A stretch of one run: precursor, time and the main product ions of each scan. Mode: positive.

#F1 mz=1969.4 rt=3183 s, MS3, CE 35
strong (>30%): 1882.7 1940.9 1945.8
medium (5-30%): 1770.6 1834.7 1876.8 1890.8 1906.6 1907.9 1911.9 1914.8 1917.7 1920.4 1923.7 1934.5 1936.0 1947.2 1948.6 1959.8 1963.0 1963.8 1964.4

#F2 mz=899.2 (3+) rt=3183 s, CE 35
strong (>30%): 1895.9 1924.9 1937.0 1953.6 1960.8 1963.9 1979.4 1995.7
medium (5-30%): 822.5 851.1 855.6 995.6 1027.2 1052.7 1177.7 1896.9 1929.2 1951.4 1958.8 1977.4 1981.9 1986.7

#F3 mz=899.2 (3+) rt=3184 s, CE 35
strong (>30%): 1960.3 1978.0 1987.3 1992.3
medium (5-30%): 681.7 822.5 855.7 949.3 995.8 1027.3 1052.7 1178.0 1937.7 1951.0 1959.4 1963.8 1969.2 1975.1 1979.4 1984.0 1994.8 1998.0

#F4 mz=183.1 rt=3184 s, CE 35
strong (>30%): 146.9 164.9
medium (5-30%): 128.9

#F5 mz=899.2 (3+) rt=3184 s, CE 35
strong (>30%): 822.8 851.4 855.9 995.7 1027.3 1028.1 1052.7 1178.0 1178.7 1823.2 1931.8 1932.9 1935.8 1949.6 1958.8 1972.2 1975.1 1977.6 1984.0 1987.2 1991.9
medium (5-30%): 766.2

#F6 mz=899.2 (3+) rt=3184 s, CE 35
strong (>30%): 1946.4 1969.2 1974.0 1987.2 1991.9 1998.7
medium (5-30%): 1027.1 1177.7 1890.6 1899.3 1912.2 1961.2 1969.9 1971.3 1974.7 1978.5 1979.5 1982.1 1993.3 1995.2 1996.6 1999.6

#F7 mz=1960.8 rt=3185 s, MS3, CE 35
strong (>30%): 1889.9 1891.0 1895.1 1909.3 1926.4 1933.3 1936.9 1947.4 1953.2 1957.5
medium (5-30%): 1830.8 1862.8 1872.6 1879.6 1911.6 1920.4 1921.9 1924.3 1935.3 1941.4 1954.1 1956.3

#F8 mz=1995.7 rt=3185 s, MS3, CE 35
strong (>30%): 1993.5 1996.0
medium (5-30%): 1892.1 1902.5 1935.1 1968.7 1970.7 1977.4 1978.4 1984.5 1987.9
weak (<5%): 1675.1 1876.6 1909.1 1913.9 1934.4 1942.1 1946.2 1950.1 1962.5 1965.8 1969.7

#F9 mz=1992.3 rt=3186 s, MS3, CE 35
strong (>30%): 1894.9 1930.4 1935.6 1942.1 1945.7 1951.1 1953.2 1959.9 1974.4 1989.4
medium (5-30%): 1762.2 1923.4 1928.5 1940.3 1952.1 1963.5 1968.0 1971.7 1972.5 1980.2 1983.7 1986.4

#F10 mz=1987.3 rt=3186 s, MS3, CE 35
strong (>30%): 1788.0 1899.6 1902.3 1926.0 1979.4 1982.4 1983.6
medium (5-30%): 1779.3 1874.6 1890.5 1906.4 1907.8 1931.0 1935.9 1945.3 1947.3 1949.0 1961.9 1964.8 1966.8 1968.3 1969.6

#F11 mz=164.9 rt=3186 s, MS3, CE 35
strong (>30%): 147.0
medium (5-30%): 129.0
weak (<5%): 137.2

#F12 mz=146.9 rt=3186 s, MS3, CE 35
strong (>30%): 68.8 128.6
medium (5-30%): 85.0

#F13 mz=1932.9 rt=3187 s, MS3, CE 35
strong (>30%): 1835.1 1886.1 1888.2 1914.6
medium (5-30%): 1439.2 1750.3 1791.0 1832.9 1851.3 1852.8 1880.4 1898.0 1898.8 1900.4 1904.7 1906.1 1907.8 1913.0 1919.2 1920.6 1924.0 1925.6

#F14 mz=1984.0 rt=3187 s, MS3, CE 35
strong (>30%): 1967.5 1975.5
medium (5-30%): 1886.4 1913.2 1934.5 1937.4 1941.9 1951.3 1955.0 1958.4 1959.8 1962.3 1978.3 1982.1 1983.8
weak (<5%): 1875.5 1903.9 1905.8 1919.1 1931.1 1957.6 1964.7

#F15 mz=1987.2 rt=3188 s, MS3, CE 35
strong (>30%): 1874.0 1940.8 1950.0 1960.2 1972.4 1975.8 1979.1
medium (5-30%): 1839.4 1850.8 1861.6 1911.5 1922.9 1927.7 1935.9 1945.4 1953.7 1955.1 1967.1 1976.9 1982.2 1983.4 1984.6

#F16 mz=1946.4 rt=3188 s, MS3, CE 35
strong (>30%): 1926.9
medium (5-30%): 1780.0 1869.5 1877.1 1925.7 1931.5 1934.1 1936.7
weak (<5%): 1703.9 1730.4 1797.6 1825.8 1914.8 1918.3

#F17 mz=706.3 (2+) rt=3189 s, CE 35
strong (>30%): 359.4 622.3 805.8 812.8 897.6
medium (5-30%): 194.7 506.2 575.4 584.4

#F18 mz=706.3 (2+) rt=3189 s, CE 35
strong (>30%): 345.2 485.2 654.0 686.1 688.6 690.8 838.5 953.4 982.6
medium (5-30%): 422.4 525.6 544.3 555.3 621.8 623.2 656.8 787.8 813.4 918.4 976.5 991.2 1355.1

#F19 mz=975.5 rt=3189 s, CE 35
strong (>30%): 377.4 457.3 606.1 609.1 615.5 617.0 627.2 633.5 636.7 813.5 878.8 910.8 911.6 928.5 929.3 942.7 949.4 963.6
medium (5-30%): 513.1 614.9 632.4 958.2

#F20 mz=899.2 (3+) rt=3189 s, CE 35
strong (>30%): 822.3 1027.0 1177.6 1974.3 1992.2
medium (5-30%): 643.4 766.0 799.7 851.0 855.4 949.0 995.5 1052.7 1334.6 1889.1 1963.6 1977.1 1979.2 1987.2 1989.3 1998.5 1999.5

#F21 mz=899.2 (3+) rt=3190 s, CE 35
strong (>30%): 822.4 855.6 1027.3 1052.7 1177.9 1933.7 1952.8 1978.7
medium (5-30%): 766.0 799.7 851.5 948.9 995.7 1334.7 1835.3 1979.8 1981.4 1982.9 1984.5 1991.7 1995.0 1997.6

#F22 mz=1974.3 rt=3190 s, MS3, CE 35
strong (>30%): 1843.3 1872.8 1875.3 1882.7 1894.9 1915.3 1920.0 1933.7 1936.9 1947.2 1950.8 1951.8 1963.7
medium (5-30%): 1829.6 1847.5 1877.1 1893.6 1903.8 1917.3 1927.4 1944.5 1959.8

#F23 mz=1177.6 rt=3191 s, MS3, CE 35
strong (>30%): 332.3 911.1 958.8 968.4 1021.1 1043.3 1057.6 1079.7 1146.1
medium (5-30%): 847.7 908.5 1083.7 1121.7 1139.9 1142.1 1149.9 1155.7

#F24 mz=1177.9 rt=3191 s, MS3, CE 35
strong (>30%): 557.7 678.0 690.0 1052.8 1152.6

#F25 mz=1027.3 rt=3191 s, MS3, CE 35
strong (>30%): 538.0 613.4 720.6 788.1 816.2 855.3 897.1 901.4 929.3 954.3 962.1 970.7 1013.1
medium (5-30%): 376.4 469.2 496.3 523.2 953.0 963.0 966.1 989.2 1004.9

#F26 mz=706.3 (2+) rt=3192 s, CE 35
strong (>30%): 901.6 948.2
medium (5-30%): 254.4 275.8 339.3 377.2 434.0 520.9 599.7 640.9 688.7 693.7 732.4 743.7 749.1 945.3 950.8 1097.7 1113.2
weak (<5%): 353.0 595.4 667.6

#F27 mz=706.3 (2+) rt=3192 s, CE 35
strong (>30%): 543.3 551.5 741.9 822.4 963.6 991.2
medium (5-30%): 439.5 510.5 512.2 608.2 611.0 631.3 643.3 646.6 663.6 666.9 675.3 690.1 714.4 832.5 862.0 1016.4

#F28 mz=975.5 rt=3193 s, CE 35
strong (>30%): 793.3 877.1 949.8
medium (5-30%): 283.6 409.6 457.6 633.1 679.5 943.4

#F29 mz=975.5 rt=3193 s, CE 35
strong (>30%): 495.2 612.5 813.1 899.5 948.1
medium (5-30%): 327.3 777.6 797.2 843.5 848.3 909.4 954.5

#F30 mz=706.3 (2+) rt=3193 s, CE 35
strong (>30%): 499.4 600.4 616.0 777.6 894.3 946.0 975.3 990.8 991.9
medium (5-30%): 247.1 323.2 592.3 606.9 646.2 647.1 652.0 656.6 675.2 690.0 829.4 887.6 1148.7

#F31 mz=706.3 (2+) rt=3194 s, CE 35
strong (>30%): 333.9 347.1 383.2 404.1 472.4 495.2 541.5 575.8 578.9 645.2 660.9 687.9 697.0 923.5 1100.2
medium (5-30%): 460.3 575.2 630.2 1253.6 1292.5

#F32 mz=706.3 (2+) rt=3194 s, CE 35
strong (>30%): 641.6 677.0 739.9 991.4
medium (5-30%): 279.3 283.1 404.7 433.3 491.1 518.4 541.4 552.1 560.5 616.1 631.8 688.1 758.2 814.6 912.3 920.3 1087.1 1161.3

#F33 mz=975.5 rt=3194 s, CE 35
strong (>30%): 340.4 597.4 945.2 957.6
medium (5-30%): 286.2 798.9 907.2

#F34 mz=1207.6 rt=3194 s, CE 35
strong (>30%): 902.4
medium (5-30%): 327.0 899.7

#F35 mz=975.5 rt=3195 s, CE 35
strong (>30%): 942.5 954.4 963.4
medium (5-30%): 339.0 449.5 521.3 547.9 715.2 755.2 787.4 814.3 864.3 926.3 949.2 958.7
weak (<5%): 778.4

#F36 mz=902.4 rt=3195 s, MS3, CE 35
strong (>30%): 387.2 523.3

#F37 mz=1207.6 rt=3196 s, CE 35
strong (>30%): 716.2 895.4 898.9 1010.3 1043.9 1192.4
medium (5-30%): 964.6 1168.6

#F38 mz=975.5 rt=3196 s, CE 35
strong (>30%): 422.3 615.1 633.3 638.6 810.9
medium (5-30%): 310.0 363.8 421.5 441.5 457.5 493.3 612.6 616.4 625.6 813.6 824.4 861.6 905.6 911.7 937.3 941.4 958.4

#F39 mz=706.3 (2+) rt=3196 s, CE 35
strong (>30%): 424.1 473.7 490.5 519.7 563.4 622.6 663.6 688.4 689.3 695.3 754.9 817.4 844.9 847.4 856.0 858.5
medium (5-30%): 411.2 628.2 659.4 767.7 1091.1 1187.9

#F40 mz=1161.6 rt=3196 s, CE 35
strong (>30%): 911.1 979.3 1134.6

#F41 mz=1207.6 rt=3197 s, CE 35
strong (>30%): 1062.6 1141.7 1143.4 1195.7
medium (5-30%): 849.2 877.2 889.6 938.0 943.1 1008.8 1045.4 1090.4 1093.6 1191.9
weak (<5%): 813.4 1044.1 1059.8 1095.6 1147.6 1151.9

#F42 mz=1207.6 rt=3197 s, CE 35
strong (>30%): 817.6 1114.6 1145.1 1151.8 1168.3
medium (5-30%): 491.2 530.6 577.6 856.5 920.6 1085.9 1115.9 1134.6 1166.5 1190.2 1206.0
weak (<5%): 1147.5

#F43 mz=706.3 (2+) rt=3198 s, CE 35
strong (>30%): 420.9 474.1 489.0 527.2 689.5 695.4 846.9 855.6 909.4 975.2 1156.6
medium (5-30%): 307.7 388.1 452.0 455.6 553.8 560.2 592.5 645.0 865.4 866.6 1376.6

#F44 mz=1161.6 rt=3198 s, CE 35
strong (>30%): 1117.2 1123.3
medium (5-30%): 431.9 501.3 659.4 697.2 764.5 884.0 980.4 1116.5

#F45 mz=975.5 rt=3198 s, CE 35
strong (>30%): 421.3 598.7 694.5 702.4 708.1 773.0 845.8 865.0 871.5 908.7 911.4 917.5 949.4
medium (5-30%): 465.1 563.3 576.9 600.5 814.2 833.5 927.6 959.5

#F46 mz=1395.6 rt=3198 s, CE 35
strong (>30%): 468.8 909.5 962.4 1369.0
medium (5-30%): 578.3 857.9 913.2 1188.6 1242.9 1246.2 1371.7

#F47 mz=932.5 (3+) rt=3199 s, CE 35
strong (>30%): 1961.8 1985.2 1995.4
medium (5-30%): 822.5 893.2 1027.1 1177.8 1282.9 1628.9 1814.1 1837.2 1890.4 1903.6 1916.9 1932.2 1938.0 1967.2 1981.0 1989.4 1991.7 1994.4 1997.9

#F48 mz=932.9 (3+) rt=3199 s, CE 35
strong (>30%): 893.5 1027.3 1177.8 1283.0 1888.7 1892.1 1910.9 1913.9 1938.3 1941.8 1974.7 1976.2 1989.2 1990.1 1994.7 1996.1
medium (5-30%): 1077.0 1948.7 1956.2 1965.4 1969.0 1987.0

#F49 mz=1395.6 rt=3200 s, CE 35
strong (>30%): 1353.4
medium (5-30%): 1002.6 1112.6
weak (<5%): 607.5 688.2

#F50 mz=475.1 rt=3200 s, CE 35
strong (>30%): 271.1

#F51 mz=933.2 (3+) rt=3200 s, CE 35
strong (>30%): 893.6 1283.4 1957.2 1964.2 1997.3 1998.7
medium (5-30%): 822.7 855.9 1027.8 1152.0 1178.1 1941.6 1958.7 1962.3 1966.8 1968.7 1970.5 1973.8 1976.9 1983.9 1985.1 1995.6

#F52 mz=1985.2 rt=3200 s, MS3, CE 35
strong (>30%): 1830.3 1934.5
medium (5-30%): 1787.9 1824.6 1866.5 1868.9 1903.6 1909.8 1913.8 1914.6 1948.2 1953.6 1973.8 1978.9 1983.1
weak (<5%): 1837.5 1900.9 1923.2 1932.0 1935.9 1955.9 1957.7

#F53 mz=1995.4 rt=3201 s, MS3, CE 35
strong (>30%): 1969.5 1973.7 1987.0 1992.6
medium (5-30%): 1913.9 1915.7 1922.4 1929.4 1953.6 1960.5 1965.0 1965.9 1971.3 1985.2 1990.4
weak (<5%): 1773.7 1803.6 1890.5 1928.6 1950.0 1978.9 1989.1

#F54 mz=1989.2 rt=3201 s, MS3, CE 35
strong (>30%): 1914.9 1927.2 1930.1 1936.5 1946.8 1962.1 1972.5 1981.9 1984.6 1985.5
medium (5-30%): 1656.7 1785.6 1909.3 1945.2 1948.2 1956.5 1958.4 1973.6 1976.4 1977.2 1979.7 1980.6

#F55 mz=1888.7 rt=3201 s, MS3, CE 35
strong (>30%): 1850.7 1871.8 1873.4 1877.6
medium (5-30%): 1720.9 1738.9 1779.1 1789.8 1797.3 1815.1 1851.3 1854.2 1855.8 1865.2 1886.2
weak (<5%): 1740.1 1786.5 1809.8 1844.5 1846.5 1881.2 1882.7

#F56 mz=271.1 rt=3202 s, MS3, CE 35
strong (>30%): 149.0 153.0 215.0 243.0 253.2
medium (5-30%): 144.9 159.1 185.0 187.0 197.0 225.0 271.1
weak (<5%): 133.0 164.9 201.0 203.1 215.7 229.1 242.0

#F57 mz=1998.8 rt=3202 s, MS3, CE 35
strong (>30%): 1977.7 1986.1 1989.3 1993.5 1994.3 1995.6
medium (5-30%): 1810.0 1850.6 1910.8 1911.7 1919.1 1939.7 1941.2 1944.1 1947.6 1954.2 1971.1 1976.4 1981.4 1982.3 1984.5 1988.0

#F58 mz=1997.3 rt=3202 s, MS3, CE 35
strong (>30%): 1919.7 1931.2 1949.6 1951.9 1959.9 1975.3
medium (5-30%): 1858.8 1889.8 1900.3 1906.7 1918.6 1926.8 1932.1 1956.2 1969.3 1976.6 1979.1 1982.3 1986.5 1987.7 1993.3 1997.7

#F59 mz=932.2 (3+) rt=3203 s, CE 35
strong (>30%): 855.6 893.2 1027.1 1177.7 1282.7 1967.5 1974.1 1979.2 1986.1
medium (5-30%): 742.5 822.4 850.9 898.6 1094.6 1151.8 1334.7 1530.8 1932.9 1937.4 1970.7 1984.2 1993.3

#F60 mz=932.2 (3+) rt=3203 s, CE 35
strong (>30%): 893.3 1027.3 1177.9 1283.0 1986.1
medium (5-30%): 742.5 765.9 822.3 850.9 855.5 898.6 914.4 948.9 1077.6 1094.8 1151.8 1334.6 1939.1 1958.0 1965.1 1981.8 1991.5

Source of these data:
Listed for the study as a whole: food metagenome, blank sample
Mass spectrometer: LTQ-FT (Thermo Fisher Scientific)
Sample: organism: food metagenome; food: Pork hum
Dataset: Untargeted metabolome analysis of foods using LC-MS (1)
